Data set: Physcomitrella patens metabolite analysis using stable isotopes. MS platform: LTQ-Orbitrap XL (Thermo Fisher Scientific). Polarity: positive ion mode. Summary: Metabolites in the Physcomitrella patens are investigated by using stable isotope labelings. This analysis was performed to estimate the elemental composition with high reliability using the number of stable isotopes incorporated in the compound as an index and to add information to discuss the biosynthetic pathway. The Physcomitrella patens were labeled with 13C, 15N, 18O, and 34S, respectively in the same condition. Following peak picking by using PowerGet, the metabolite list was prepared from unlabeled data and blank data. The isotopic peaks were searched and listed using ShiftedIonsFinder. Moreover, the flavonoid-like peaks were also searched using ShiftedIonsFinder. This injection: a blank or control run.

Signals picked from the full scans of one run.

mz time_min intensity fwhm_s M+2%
463.131 28.33 3.8e3 71 -
273.133 28.33 3.8e3 81 -
225.112 28.33 3.4e3 56 -
371.101 28.33 3.1e3 33 -
113.060 28.33 3.0e3 23 -
184.933 28.37 5.7e3 180 -
269.138 28.37 4.5e3 203 -
283.154 28.37 4.1e3 298 -
301.165 28.37 4.0e3 229 -
217.162 28.37 3.7e3 130 -
321.166 28.37 3.4e3 13 -
289.165 28.37 3.1e3 35 -
299.149 28.37 3.1e3 33 -
396.223 28.37 3.0e3 35 -
314.233 28.37 2.9e3 23 -
562.322 28.41 3.9e3 23 -
373.241 28.41 3.5e3 96 -
185.117 28.45 5.8e3 131 -
239.128 28.45 4.0e3 154 -
578.389 28.45 3.8e3 23 -
139.112 28.45 3.0e3 79 -
262.201 28.50 1.1e4 38 -
406.335 28.50 3.6e3 61 -
183.987 28.54 5.1e3 48 -
500.307 28.62 5.3e3 233 -
304.248 28.62 5.1e3 63 -
292.175 28.62 4.9e3 498 -
299.079 28.62 3.8e3 41 -
327.272 28.62 3.8e3 35 -
510.327 28.62 3.5e3 56 -
576.338 28.62 3.4e3 48 -
359.206 28.62 3.0e3 25 -
373.278 28.62 2.9e3 15 -
371.225 28.67 6.5e3 254 -
578.316 28.67 5.0e3 119 -
223.068 28.67 5.0e3 43 -
578.146 28.67 4.4e3 20 -
174.953 28.67 4.1e3 213 -
458.274 28.67 3.1e3 56 -
352.269 28.67 2.8e3 20 -
274.165 28.71 1.3e4 199 -
334.259 28.71 6.8e3 365 -
198.375 28.71 6.3e3 54 -
492.390 28.71 4.5e3 270 -
554.354 28.71 3.9e3 43 -
434.421 28.71 3.8e3 109 -
578.256 28.71 3.8e3 18 -
495.299 28.71 3.0e3 43 -
342.191 28.71 3.0e3 59 -
266.233 28.75 5.3e3 129 -
402.212 28.75 4.9e3 411 -
466.283 28.75 4.6e3 41 -
378.358 28.75 4.1e3 59 -
464.373 28.75 3.8e3 26 -
437.312 28.75 3.7e3 23 -
656.226 28.75 3.6e3 119 -
568.333 28.75 3.3e3 20 -
316.188 28.79 8.9e3 36 -
242.139 28.79 3.6e3 21 -
322.186 28.79 3.6e3 160 -
332.170 28.79 3.5e3 81 -
321.167 28.79 3.0e3 20 -
439.273 28.84 3.3e3 46 -
419.283 28.84 3.3e3 48 -
473.439 28.84 3.2e3 15 -
451.260 28.84 3.0e3 23 -
422.239 28.88 1.0e4 339 -
522.291 28.88 6.0e3 440 -
370.226 28.88 4.2e3 36 -
244.238 28.88 3.8e3 81 -
291.166 28.88 3.4e3 18 -
507.336 28.88 3.1e3 21 -
151.035 28.88 2.9e3 15 -
122.096 28.92 1.3e4 10 -
378.212 28.92 1.3e4 130 -
452.304 28.92 1.1e4 66 -
125.986 28.92 1.1e4 23 -
260.186 28.92 9.8e3 182 -
343.207 28.92 8.6e3 38 -
432.277 28.92 7.9e3 214 -
237.150 28.92 7.9e3 36 -
454.265 28.92 7.3e3 54 -
468.299 28.92 5.9e3 109 -
410.239 28.92 5.5e3 252 -
408.223 28.92 5.4e3 231 -
476.249 28.92 4.8e3 224 -
380.264 28.92 4.8e3 296 -
129.097 28.92 4.6e3 31 -
318.185 28.92 4.6e3 33 -
424.241 28.92 4.5e3 23 -
181.988 28.92 4.4e3 43 -
307.194 28.92 4.2e3 160 -
131.043 28.92 3.9e3 18 -
287.889 28.92 3.5e3 13 -
186.981 28.92 3.4e3 13 -
463.273 28.92 3.4e3 33 -
552.301 28.92 2.9e3 31 -
447.278 28.92 2.9e3 15 -
450.288 28.96 1.3e4 277 -
435.297 28.96 7.1e3 152 -
